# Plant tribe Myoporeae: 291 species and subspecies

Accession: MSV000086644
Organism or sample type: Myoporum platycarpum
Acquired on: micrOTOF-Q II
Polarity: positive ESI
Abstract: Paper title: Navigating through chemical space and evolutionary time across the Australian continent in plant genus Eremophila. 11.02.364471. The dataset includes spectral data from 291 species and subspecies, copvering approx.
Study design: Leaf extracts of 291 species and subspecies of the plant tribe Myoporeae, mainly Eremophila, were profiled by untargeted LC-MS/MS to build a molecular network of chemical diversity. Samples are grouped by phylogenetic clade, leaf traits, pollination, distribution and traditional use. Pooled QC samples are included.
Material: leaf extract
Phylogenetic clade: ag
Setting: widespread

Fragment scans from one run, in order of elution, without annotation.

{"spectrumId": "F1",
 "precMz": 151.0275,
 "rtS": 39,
 "mz_array": [66.0191, 67.0177, 68.0149, 68.9813, 69.9813, 70.9826, 82.0140, 83.0127, 84.0109, 86.9918, 87.9935, 88.9953, 96.9868, 98.9881, 100.0223, 105.0065, 110.0087, 111.0097, 112.0069, 128.0212, 129.0182, 130.0145],
 "intensity_array": [250, 28, 26, 1000, 95, 107, 216, 42, 43, 210, 37, 28, 106, 26, 36, 30, 520, 88, 82, 227, 43, 94]}

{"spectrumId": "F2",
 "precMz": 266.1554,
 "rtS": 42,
 "mz_array": [81.0444, 82.9815, 85.0300, 87.0422, 97.0369, 104.1077, 108.9634, 122.0697, 126.9741, 138.9706, 140.9325, 154.9693, 155.9682, 156.9667, 172.9765, 182.9639, 183.9654, 184.0188, 184.9588, 200.9745, 201.9744, 202.9713, 203.0117, 203.9712, 218.9822, 219.9827, 220.9789, 266.1592],
 "intensity_array": [47, 52, 129, 161, 48, 666, 58, 96, 139, 118, 44, 133, 51, 44, 55, 724, 205, 50, 310, 451, 192, 194, 53, 50, 289, 75, 61, 1000]}

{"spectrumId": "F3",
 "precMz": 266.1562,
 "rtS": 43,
 "mz_array": [69.0319, 84.9592, 85.0258, 87.0468, 97.0299, 103.0416, 104.1069, 108.9608, 122.0694, 126.9712, 138.9724, 139.9765, 140.9697, 154.9697, 155.9700, 156.9646, 172.9855, 182.9616, 183.9607, 184.9610, 200.9710, 201.9696, 202.9686, 216.9458, 218.9864, 219.9907, 220.9878, 266.1596],
 "intensity_array": [47, 39, 61, 127, 48, 52, 563, 61, 113, 42, 171, 59, 63, 89, 45, 51, 60, 423, 155, 166, 394, 115, 115, 41, 239, 79, 64, 1000]}

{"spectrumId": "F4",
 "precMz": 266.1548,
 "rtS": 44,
 "mz_array": [69.0330, 85.0274, 87.0453, 97.0322, 99.0440, 101.0236, 104.1063, 105.1110, 109.9592, 122.0727, 123.0631, 126.9717, 127.0372, 127.9729, 129.0493, 138.9704, 139.9750, 156.9638, 172.9836, 182.9604, 183.9654, 184.9647, 200.9733, 201.9767, 202.9725, 214.9371, 218.9791, 219.9890],
 "intensity_array": [38, 81, 249, 61, 98, 42, 1000, 74, 40, 85, 41, 39, 85, 35, 41, 64, 39, 37, 44, 260, 117, 70, 290, 39, 58, 42, 91, 56]}

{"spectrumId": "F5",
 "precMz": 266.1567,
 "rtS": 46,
 "mz_array": [69.0334, 73.0294, 81.0340, 85.0309, 87.0442, 97.0258, 98.9734, 99.0437, 104.1075, 116.9922, 130.9993, 143.0087, 158.9948, 161.0112, 266.1600],
 "intensity_array": [41, 51, 38, 42, 112, 34, 152, 85, 518, 29, 29, 31, 31, 46, 1000]}

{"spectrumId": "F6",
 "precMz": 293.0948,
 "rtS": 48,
 "mz_array": [61.0300, 98.9880, 103.0349, 111.0192, 116.0199, 119.0163, 120.0276, 129.0301, 132.0265, 134.0200, 138.0271, 141.0278, 143.0387, 144.0499, 147.0308, 148.0387, 150.0503, 156.0362, 162.0418, 163.0417, 165.0437, 171.0402, 172.0617, 184.0434, 193.0562, 202.0597, 221.0253],
 "intensity_array": [47, 38, 35, 119, 71, 56, 50, 54, 41, 77, 52, 126, 41, 44, 78, 38, 40, 166, 47, 34, 49, 148, 38, 55, 147, 1000, 80]}

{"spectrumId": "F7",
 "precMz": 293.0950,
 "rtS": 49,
 "mz_array": [98.9746, 111.0162, 117.0296, 120.0235, 122.0290, 124.9883, 125.0176, 129.0270, 130.0329, 132.0247, 138.0272, 141.0282, 147.0318, 148.0381, 156.0394, 160.0352, 162.0375, 163.0462, 171.0434, 184.0529, 184.0954, 193.0526, 202.0607, 203.0105, 203.0403, 221.0339, 223.0673, 239.0652],
 "intensity_array": [65, 53, 43, 101, 57, 49, 45, 49, 57, 65, 57, 89, 173, 52, 241, 49, 101, 54, 209, 60, 53, 207, 1000, 54, 52, 72, 60, 66]}

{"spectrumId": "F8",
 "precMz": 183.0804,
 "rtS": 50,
 "mz_array": [57.0312, 61.0275, 69.0332, 73.0278, 81.0336, 83.0492, 85.0278, 85.0665, 87.0445, 99.0412, 104.1068, 129.0602, 164.0576],
 "intensity_array": [49, 92, 1000, 179, 108, 353, 365, 60, 51, 183, 61, 73, 48]}

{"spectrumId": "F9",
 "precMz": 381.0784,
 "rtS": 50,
 "mz_array": [183.0805, 193.0524, 194.0709, 201.0545, 202.0580, 203.0461, 265.0680, 293.1023, 379.1147],
 "intensity_array": [81, 68, 145, 137, 1000, 70, 80, 170, 60]}

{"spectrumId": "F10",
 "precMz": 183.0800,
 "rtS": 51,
 "mz_array": [61.0319, 69.0336, 71.0483, 73.0292, 80.0661, 81.0319, 82.0394, 83.0481, 85.0284, 87.0464, 99.0429, 104.1090, 111.0470, 129.0554, 136.0747],
 "intensity_array": [92, 1000, 129, 63, 45, 74, 51, 406, 306, 168, 202, 64, 104, 69, 66]}

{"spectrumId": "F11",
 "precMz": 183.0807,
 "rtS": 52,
 "mz_array": [61.0281, 69.0337, 70.0363, 71.0509, 73.0265, 81.0321, 83.0491, 84.0514, 85.0277, 87.0424, 99.0431, 107.0468, 111.0421, 129.0524, 136.0389],
 "intensity_array": [61, 1000, 66, 38, 68, 122, 297, 28, 438, 126, 128, 32, 96, 31, 25]}

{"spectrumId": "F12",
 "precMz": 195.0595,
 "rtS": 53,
 "mz_array": [71.0135, 77.0381, 78.0397, 79.0538, 81.0323, 81.0690, 87.0129, 91.0546, 92.0565, 93.0699, 94.0759, 95.0470, 103.0542, 104.0606, 105.0455, 105.0710, 107.0512, 109.0615, 119.0462, 121.0654, 122.0690, 131.0477, 149.0597],
 "intensity_array": [25, 412, 54, 61, 78, 107, 17, 422, 49, 397, 57, 46, 240, 42, 54, 44, 33, 32, 19, 1000, 103, 62, 166]}

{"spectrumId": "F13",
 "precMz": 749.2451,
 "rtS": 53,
 "mz_array": [149.0596, 163.0607, 167.0704, 177.0551, 195.0657, 196.0682, 213.0756, 214.0794, 215.0784, 325.1136, 339.1145, 357.1185, 375.1260],
 "intensity_array": [73, 28, 57, 83, 1000, 117, 847, 86, 24, 17, 21, 37, 36]}

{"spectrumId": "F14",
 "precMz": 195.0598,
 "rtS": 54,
 "mz_array": [71.0119, 77.0382, 78.0433, 79.0535, 81.0331, 81.0702, 82.0352, 82.0715, 91.0538, 92.0613, 93.0696, 94.0741, 95.0473, 103.0547, 104.0565, 105.0439, 105.0699, 107.0506, 109.0633, 120.0587, 121.0646, 122.0697, 131.0475, 132.0515, 133.0624, 149.0589, 150.0692, 177.0562],
 "intensity_array": [31, 514, 29, 84, 126, 84, 21, 23, 494, 27, 394, 36, 57, 252, 17, 50, 50, 48, 28, 19, 1000, 76, 77, 17, 17, 295, 17, 17]}

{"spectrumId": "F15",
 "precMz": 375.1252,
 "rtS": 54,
 "mz_array": [105.0701, 121.0631, 149.0596, 150.0604, 167.0703, 177.0545, 178.0533, 179.0809, 195.0639, 196.0750, 213.0831, 213.1147],
 "intensity_array": [70, 226, 1000, 133, 163, 497, 132, 42, 412, 68, 45, 55]}

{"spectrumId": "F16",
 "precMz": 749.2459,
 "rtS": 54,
 "mz_array": [149.0599, 163.0611, 167.0708, 177.0540, 178.0584, 195.0654, 196.0683, 213.0760, 214.0806, 215.0813, 325.1135, 339.1070, 357.1182, 375.1325],
 "intensity_array": [66, 33, 71, 107, 12, 1000, 112, 818, 91, 10, 14, 20, 41, 21]}

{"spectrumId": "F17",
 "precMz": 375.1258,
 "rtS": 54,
 "mz_array": [81.0666, 97.0282, 121.0640, 122.0682, 135.0708, 137.0624, 149.0604, 150.0631, 151.0653, 163.0424, 167.0724, 168.0765, 168.1049, 177.0543, 195.0671, 210.1234, 213.0703, 243.0933],
 "intensity_array": [45, 49, 269, 64, 45, 66, 1000, 133, 53, 86, 89, 67, 59, 586, 277, 63, 78, 45]}

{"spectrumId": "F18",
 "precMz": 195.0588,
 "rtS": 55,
 "mz_array": [65.0396, 77.0379, 78.0434, 79.0548, 80.0568, 81.0326, 81.0699, 91.0540, 92.0581, 93.0697, 94.0726, 95.0485, 103.0545, 104.0533, 105.0450, 105.0713, 106.0405, 107.0651, 119.0500, 121.0645, 122.0682, 131.0509, 132.0541, 133.0625, 149.0589, 150.0652, 159.0479, 177.0500],
 "intensity_array": [27, 386, 33, 89, 21, 57, 110, 384, 24, 403, 31, 41, 201, 17, 59, 73, 12, 17, 16, 1000, 94, 36, 18, 15, 233, 26, 20, 22]}

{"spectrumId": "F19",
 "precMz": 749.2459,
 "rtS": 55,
 "mz_array": [149.0602, 163.0615, 167.0705, 177.0537, 178.0576, 195.0653, 196.0693, 197.0693, 213.0759, 214.0789, 215.0830, 325.1167, 339.1072, 357.1143, 375.1272],
 "intensity_array": [79, 24, 67, 119, 11, 1000, 107, 12, 828, 74, 13, 18, 23, 34, 23]}

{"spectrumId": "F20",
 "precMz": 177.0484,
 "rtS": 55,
 "mz_array": [53.0400, 65.0387, 66.0431, 77.0387, 78.0418, 79.0566, 80.0608, 81.0320, 91.0533, 92.0549, 93.0703, 94.0984, 95.0520, 103.0550, 103.0875, 105.0684, 106.0391, 107.0469, 121.0643, 131.0492, 132.0578, 132.0979, 133.0645, 134.0370, 149.0606, 159.0451, 175.0321, 177.0505],
 "intensity_array": [60, 99, 69, 792, 133, 276, 63, 174, 1000, 80, 897, 55, 94, 339, 74, 383, 86, 81, 339, 378, 85, 64, 72, 94, 224, 134, 89, 64]}

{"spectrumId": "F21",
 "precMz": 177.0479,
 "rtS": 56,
 "mz_array": [65.0399, 71.0127, 77.0384, 78.0457, 79.0533, 81.0697, 91.0542, 93.0695, 95.0495, 96.0478, 102.0439, 103.0566, 104.0587, 105.0425, 105.0701, 106.0684, 119.0586, 121.0633, 122.0744, 131.0499, 134.0953, 135.0785, 149.0602, 159.0452],
 "intensity_array": [60, 59, 1000, 134, 154, 68, 730, 289, 91, 66, 74, 316, 74, 58, 328, 54, 71, 396, 70, 357, 68, 77, 163, 151]}

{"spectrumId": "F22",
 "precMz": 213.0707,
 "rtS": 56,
 "mz_array": [69.0437, 77.0391, 79.0519, 81.0342, 81.0676, 91.0537, 92.0891, 93.0700, 95.0511, 103.0535, 105.0700, 121.0658, 122.0687, 131.0478, 149.0592, 159.0417],
 "intensity_array": [51, 341, 85, 77, 88, 344, 59, 320, 72, 104, 121, 1000, 78, 64, 440, 83]}

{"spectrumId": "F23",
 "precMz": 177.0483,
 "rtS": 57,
 "mz_array": [65.0376, 77.0382, 78.0458, 79.0532, 81.0342, 81.0698, 91.0541, 92.0581, 93.0684, 94.0709, 95.0482, 103.0552, 105.0438, 105.0686, 107.0512, 119.0469, 121.0664, 131.0477, 132.0556, 134.0326, 146.0338, 149.0591, 159.0444, 161.0822],
 "intensity_array": [42, 1000, 72, 272, 53, 109, 636, 49, 462, 115, 104, 406, 121, 259, 46, 77, 347, 266, 57, 117, 54, 228, 130, 45]}

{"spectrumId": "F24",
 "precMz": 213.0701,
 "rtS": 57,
 "mz_array": [77.0382, 79.0557, 81.0355, 81.0705, 91.0568, 92.0564, 93.0705, 94.0756, 95.0511, 103.0551, 105.0461, 105.0698, 107.0505, 121.0642, 122.0725, 124.0719, 131.0638, 149.0599],
 "intensity_array": [152, 90, 83, 128, 271, 76, 285, 38, 58, 149, 50, 75, 86, 1000, 70, 38, 77, 262]}

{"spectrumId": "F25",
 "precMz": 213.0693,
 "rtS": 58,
 "mz_array": [77.0398, 79.0537, 81.0684, 82.0524, 91.0540, 92.0503, 93.0707, 103.0536, 105.0476, 105.0684, 106.0450, 121.0641, 122.0666, 131.0486, 133.0687, 135.0838, 149.0588, 150.0924, 151.0790, 161.0579],
 "intensity_array": [120, 59, 191, 40, 289, 37, 350, 170, 80, 77, 37, 1000, 61, 56, 33, 33, 375, 31, 36, 44]}

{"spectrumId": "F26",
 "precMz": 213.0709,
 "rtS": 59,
 "mz_array": [77.0376, 79.0523, 80.0611, 81.0334, 81.0701, 91.0543, 93.0705, 103.0548, 105.0688, 107.0496, 109.0644, 119.0751, 121.0642, 122.0663, 135.0773, 146.0211, 149.0652, 150.0600, 159.0446, 160.0535, 161.0652, 177.0468],
 "intensity_array": [402, 88, 56, 105, 383, 331, 369, 136, 191, 52, 56, 51, 1000, 72, 75, 51, 354, 77, 64, 66, 70, 50]}

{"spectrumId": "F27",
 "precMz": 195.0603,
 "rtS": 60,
 "mz_array": [65.0366, 77.0385, 78.0418, 79.0535, 81.0313, 81.0731, 91.0539, 92.0561, 93.0696, 94.0769, 95.0499, 102.0404, 103.0547, 104.0560, 105.0416, 105.0706, 106.0768, 107.0465, 121.0644, 122.0685, 131.0466, 133.0622, 134.0562, 149.0585, 150.0653, 159.0429, 161.0645, 177.0569],
 "intensity_array": [20, 381, 60, 106, 61, 45, 463, 32, 514, 22, 37, 25, 228, 37, 27, 113, 17, 47, 1000, 91, 50, 34, 20, 258, 34, 18, 17, 27]}

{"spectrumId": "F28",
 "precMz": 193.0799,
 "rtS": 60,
 "mz_array": [77.0388, 79.0542, 81.0357, 81.0681, 91.0534, 93.0698, 95.0491, 102.0510, 103.0546, 105.0439, 105.0694, 119.0501, 121.0656, 122.0581, 131.0498, 132.0471, 133.0623, 149.0610, 161.0614, 162.0679, 163.0428, 177.0498, 177.0802],
 "intensity_array": [508, 288, 45, 87, 720, 475, 38, 61, 385, 71, 360, 42, 1000, 56, 66, 44, 86, 256, 178, 35, 41, 51, 42]}

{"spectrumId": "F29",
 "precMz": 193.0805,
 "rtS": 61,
 "mz_array": [77.0385, 79.0548, 81.0354, 81.0702, 83.0499, 91.0539, 92.0581, 93.0685, 95.0502, 103.0539, 105.0419, 105.0701, 115.0526, 121.0646, 131.0543, 133.0614, 134.0653, 149.0602, 161.0597, 177.0485],
 "intensity_array": [312, 169, 42, 99, 49, 430, 37, 472, 37, 287, 62, 238, 60, 1000, 38, 77, 48, 114, 114, 74]}

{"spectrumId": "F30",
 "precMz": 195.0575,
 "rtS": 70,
 "mz_array": [71.0113, 77.0386, 78.0396, 79.0528, 81.0332, 81.0712, 91.0540, 93.0695, 94.0714, 95.0468, 95.0816, 102.0439, 103.0532, 105.0697, 107.0474, 119.0461, 121.0648, 122.0656, 131.0481, 133.0637, 147.0560, 148.0393, 149.0571, 150.0569, 159.0413, 159.0733, 161.0579],
 "intensity_array": [47, 406, 34, 139, 49, 128, 419, 323, 37, 51, 39, 31, 226, 77, 49, 29, 1000, 54, 39, 40, 33, 32, 275, 35, 34, 29, 56]}

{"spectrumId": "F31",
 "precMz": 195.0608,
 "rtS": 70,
 "mz_array": [71.0133, 77.0370, 78.0432, 79.0554, 81.0350, 81.0696, 91.0532, 93.0687, 95.0489, 103.0548, 105.0472, 107.0463, 107.0758, 121.0641, 122.0675, 122.1271, 131.0474, 135.0432, 149.0587, 159.0451],
 "intensity_array": [42, 647, 56, 145, 40, 183, 629, 446, 53, 340, 67, 43, 60, 1000, 113, 42, 86, 43, 331, 57]}

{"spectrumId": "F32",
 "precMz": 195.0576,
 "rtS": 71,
 "mz_array": [77.0383, 78.0396, 79.0529, 80.0581, 81.0334, 81.0689, 82.0621, 87.9574, 91.0545, 92.0575, 93.0696, 95.0470, 103.0546, 105.0429, 105.0641, 105.1248, 106.0714, 107.0479, 109.0612, 115.0559, 121.0653, 122.0694, 131.0441, 133.0598, 149.0602, 150.0720, 159.0391, 161.0591],
 "intensity_array": [515, 27, 209, 32, 84, 112, 27, 26, 533, 46, 278, 42, 318, 60, 41, 28, 42, 34, 38, 27, 1000, 97, 67, 70, 302, 36, 30, 27]}

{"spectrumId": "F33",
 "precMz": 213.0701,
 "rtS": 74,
 "mz_array": [77.0379, 79.0523, 81.0304, 81.0752, 91.0527, 93.0726, 103.0570, 106.0822, 121.0652, 149.0596],
 "intensity_array": [252, 92, 109, 143, 292, 287, 171, 52, 1000, 240]}

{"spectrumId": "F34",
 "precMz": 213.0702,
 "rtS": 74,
 "mz_array": [65.0431, 77.0385, 79.0546, 81.0690, 91.0561, 92.0578, 93.0681, 103.0528, 105.0724, 107.0515, 121.0651, 122.0672, 131.0472, 149.0596, 150.0644, 177.0536],
 "intensity_array": [65, 383, 55, 107, 232, 70, 318, 105, 55, 57, 1000, 90, 113, 303, 57, 118]}

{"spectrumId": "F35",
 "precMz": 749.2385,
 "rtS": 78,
 "mz_array": [121.0639, 145.0496, 149.0605, 163.0602, 167.0699, 177.0545, 178.0571, 195.0649, 196.0694, 197.0730, 213.0757, 214.0779, 325.1093, 339.1057, 357.1146, 358.1234, 375.1273],
 "intensity_array": [13, 13, 84, 26, 64, 113, 10, 1000, 102, 12, 854, 94, 27, 24, 39, 11, 26]}

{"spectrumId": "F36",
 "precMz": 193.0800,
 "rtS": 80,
 "mz_array": [77.0384, 79.0551, 81.0379, 81.0697, 91.0542, 93.0697, 95.0471, 103.0541, 105.0694, 106.0366, 121.0646, 131.0485, 149.0603, 149.1450, 161.0626],
 "intensity_array": [403, 175, 69, 92, 391, 338, 48, 461, 260, 40, 1000, 54, 169, 40, 83]}

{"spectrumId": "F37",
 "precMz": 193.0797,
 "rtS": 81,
 "mz_array": [77.0382, 79.0539, 81.0279, 81.0699, 91.0535, 93.0685, 95.0895, 102.0656, 103.0556, 104.0601, 105.0690, 107.0541, 109.0690, 121.0659, 131.0524, 133.0719, 149.0627, 161.0606],
 "intensity_array": [495, 277, 84, 169, 493, 324, 45, 47, 278, 45, 350, 49, 44, 1000, 70, 149, 216, 178]}

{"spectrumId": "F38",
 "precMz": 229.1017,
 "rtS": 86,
 "mz_array": [67.0543, 71.0133, 77.0369, 79.0536, 81.0691, 83.0499, 91.0521, 100.9291, 103.0445, 105.0720, 107.0462, 107.0824, 109.0643, 111.0438, 112.0495, 115.0476, 123.0782, 133.0631, 135.0805, 137.0566, 138.0283, 147.0695, 151.0778, 153.0563, 161.0580, 179.0728, 210.9405],
 "intensity_array": [133, 76, 68, 273, 1000, 86, 107, 61, 94, 287, 72, 55, 433, 499, 57, 96, 67, 452, 217, 62, 63, 54, 181, 129, 298, 143, 60]}

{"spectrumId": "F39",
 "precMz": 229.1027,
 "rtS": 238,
 "mz_array": [67.0532, 71.0110, 71.0424, 72.0239, 79.0526, 81.0684, 83.0520, 91.0586, 93.0735, 95.0842, 99.0063, 103.0373, 105.0688, 107.0500, 109.0666, 111.0432, 121.0623, 123.0745, 125.0626, 131.0866, 133.0637, 135.0810, 137.0589, 151.0824, 153.0611, 161.0561, 161.0939, 179.0675],
 "intensity_array": [70, 72, 55, 52, 117, 1000, 67, 61, 84, 48, 52, 58, 439, 56, 231, 464, 47, 60, 48, 44, 475, 131, 111, 85, 63, 194, 68, 72]}

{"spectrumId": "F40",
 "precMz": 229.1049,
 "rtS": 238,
 "mz_array": [67.0521, 71.0124, 79.0532, 81.0692, 83.0501, 91.0564, 93.0710, 105.0699, 109.0646, 110.0818, 111.0446, 112.0487, 115.0534, 119.0505, 120.0803, 121.0670, 123.0834, 125.0588, 132.0998, 133.0644, 135.0425, 135.0805, 137.0614, 146.0322, 151.0760, 153.0560, 161.0605, 179.0708],
 "intensity_array": [113, 153, 213, 1000, 98, 60, 189, 337, 519, 56, 775, 85, 67, 65, 50, 58, 78, 132, 48, 561, 109, 342, 102, 61, 241, 59, 147, 199]}

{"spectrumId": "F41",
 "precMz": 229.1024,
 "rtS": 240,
 "mz_array": [67.0536, 79.0562, 81.0694, 91.0535, 93.0717, 95.0473, 95.0828, 99.0085, 103.0536, 105.0699, 107.0480, 109.0650, 111.0441, 112.0449, 115.0556, 125.0617, 133.0648, 134.0694, 135.0805, 137.0566, 141.9844, 147.0797, 151.0757, 152.0783, 153.0556, 161.0597, 162.0569, 179.0935],
 "intensity_array": [108, 149, 1000, 125, 54, 76, 52, 54, 69, 595, 76, 385, 658, 79, 51, 103, 609, 120, 156, 101, 52, 68, 106, 75, 120, 292, 89, 93]}

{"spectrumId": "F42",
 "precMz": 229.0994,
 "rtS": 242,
 "mz_array": [67.0538, 71.0119, 77.0365, 79.0540, 81.0696, 83.0481, 91.0532, 93.0697, 95.0525, 95.0858, 99.0087, 105.0708, 107.0510, 109.0641, 110.0665, 111.0450, 112.0455, 115.0551, 133.0637, 134.0679, 135.0782, 136.0811, 137.0596, 141.9590, 151.0793, 153.0571, 161.0582, 179.0695],
 "intensity_array": [146, 72, 55, 150, 1000, 66, 112, 127, 46, 106, 72, 476, 73, 446, 45, 644, 55, 63, 452, 102, 135, 49, 135, 42, 191, 95, 228, 177]}

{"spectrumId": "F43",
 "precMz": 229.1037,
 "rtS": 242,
 "mz_array": [67.0526, 71.0121, 79.0539, 80.0603, 81.0307, 81.0697, 82.0725, 91.0527, 93.0707, 95.0879, 97.0641, 105.0689, 107.0478, 109.0629, 111.0447, 115.0505, 123.0768, 125.0533, 133.0645, 134.0637, 135.0826, 137.0579, 138.0519, 151.0729, 153.0559, 161.0609, 179.0667, 180.0788],
 "intensity_array": [65, 89, 225, 40, 42, 1000, 140, 102, 96, 73, 54, 621, 55, 390, 673, 69, 52, 93, 668, 43, 174, 109, 50, 150, 100, 235, 171, 56]}

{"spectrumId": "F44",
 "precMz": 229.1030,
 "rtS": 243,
 "mz_array": [65.0365, 67.0526, 71.0112, 77.0371, 79.0533, 80.0569, 81.0697, 91.0505, 93.0683, 95.0846, 103.0449, 105.0692, 109.0641, 110.0681, 111.0446, 112.0487, 115.0497, 123.0759, 125.0624, 133.0668, 134.0662, 135.0400, 135.0825, 137.0573, 151.0740, 153.0520, 161.0614, 179.0705],
 "intensity_array": [54, 74, 67, 58, 297, 54, 1000, 111, 59, 123, 90, 562, 374, 61, 504, 56, 54, 78, 59, 774, 80, 61, 200, 120, 110, 131, 263, 182]}

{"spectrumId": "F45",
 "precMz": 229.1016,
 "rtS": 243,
 "mz_array": [67.0525, 71.0114, 77.0310, 79.0531, 81.0696, 83.0504, 91.0543, 93.0682, 99.0083, 103.0466, 105.0699, 109.0665, 111.0436, 112.0488, 119.0495, 123.0820, 125.0577, 133.0644, 135.0786, 137.0617, 146.0352, 151.0749, 153.0589, 160.9997, 161.0595, 162.0621, 179.0733, 180.0740],
 "intensity_array": [90, 72, 43, 133, 1000, 50, 82, 66, 51, 70, 430, 352, 555, 45, 61, 46, 88, 588, 204, 117, 44, 115, 74, 42, 272, 51, 142, 67]}

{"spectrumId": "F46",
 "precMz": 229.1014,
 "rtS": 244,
 "mz_array": [67.0568, 71.0112, 79.0538, 81.0692, 82.0722, 83.0449, 91.0540, 93.0697, 95.0815, 103.0380, 105.0700, 106.0759, 107.0531, 109.0653, 111.0434, 115.0506, 119.0440, 123.0830, 125.0567, 133.0661, 134.0679, 135.0790, 136.0825, 137.0585, 151.0738, 153.0540, 161.0601, 179.0662],
 "intensity_array": [127, 140, 241, 1000, 55, 42, 98, 161, 66, 56, 517, 70, 78, 426, 766, 83, 63, 69, 59, 545, 127, 212, 45, 158, 180, 104, 300, 236]}

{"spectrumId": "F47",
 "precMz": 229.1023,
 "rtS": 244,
 "mz_array": [67.0551, 71.0131, 79.0539, 81.0689, 82.0724, 83.0484, 91.0525, 93.0684, 99.0073, 105.0694, 106.0730, 109.0658, 111.0442, 115.0522, 117.0711, 119.0477, 123.0831, 125.0196, 125.0600, 133.0645, 134.0729, 135.0772, 137.0570, 151.0748, 152.0759, 153.0536, 161.0607, 179.0694],
 "intensity_array": [95, 116, 190, 1000, 65, 128, 117, 88, 98, 560, 77, 363, 708, 69, 90, 67, 58, 59, 79, 717, 88, 191, 226, 138, 55, 94, 320, 149]}

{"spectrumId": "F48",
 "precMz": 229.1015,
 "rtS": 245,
 "mz_array": [67.0554, 71.0120, 79.0561, 81.0693, 83.0465, 91.0558, 93.0332, 93.0685, 97.0632, 99.0081, 105.0698, 107.0482, 109.0641, 110.0665, 111.0437, 112.0443, 115.0496, 121.0673, 123.0827, 125.0597, 133.0638, 134.0654, 135.0790, 137.0588, 151.0753, 153.0522, 161.0601, 179.0712],
 "intensity_array": [79, 81, 182, 1000, 42, 85, 44, 102, 49, 46, 489, 72, 365, 56, 683, 44, 46, 46, 91, 79, 593, 84, 205, 107, 162, 78, 291, 201]}

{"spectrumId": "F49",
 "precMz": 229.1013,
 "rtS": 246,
 "mz_array": [67.0539, 71.0150, 79.0543, 81.0694, 82.0788, 91.0575, 93.0681, 95.0438, 95.0846, 99.0105, 100.0107, 103.0417, 105.0690, 106.0705, 107.0841, 109.0653, 110.0672, 111.0439, 133.0664, 134.0697, 135.0797, 137.0593, 143.0757, 151.0751, 153.0587, 161.0616, 163.9636, 179.0701],
 "intensity_array": [92, 59, 143, 1000, 79, 119, 105, 36, 65, 73, 33, 84, 441, 64, 39, 404, 47, 701, 575, 104, 242, 191, 32, 166, 118, 245, 34, 146]}

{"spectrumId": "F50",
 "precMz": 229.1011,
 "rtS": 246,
 "mz_array": [67.0536, 71.0122, 77.0387, 79.0538, 81.0701, 83.0130, 91.0543, 93.0681, 95.0867, 99.0069, 103.0552, 105.0700, 107.0506, 109.0651, 111.0454, 112.0454, 115.0549, 123.0811, 133.0637, 135.0791, 136.0832, 137.0612, 143.0608, 151.0766, 153.0573, 161.0611, 179.0712, 180.0798],
 "intensity_array": [168, 135, 46, 294, 1000, 53, 93, 86, 87, 79, 83, 584, 118, 391, 560, 42, 83, 76, 815, 274, 54, 151, 43, 103, 139, 288, 165, 54]}

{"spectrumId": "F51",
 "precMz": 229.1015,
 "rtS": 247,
 "mz_array": [67.0546, 71.0136, 79.0532, 81.0695, 82.0716, 83.0499, 93.0726, 95.0840, 99.0070, 103.0385, 105.0701, 109.0648, 111.0432, 112.0470, 115.0520, 125.0593, 133.0645, 134.0730, 135.0804, 136.0855, 137.0585, 151.0731, 153.0574, 154.0586, 161.0601, 162.0635, 179.0710, 180.0737],
 "intensity_array": [119, 121, 291, 1000, 178, 55, 111, 81, 51, 79, 586, 477, 768, 74, 119, 91, 663, 63, 231, 60, 205, 181, 104, 55, 418, 64, 248, 65]}
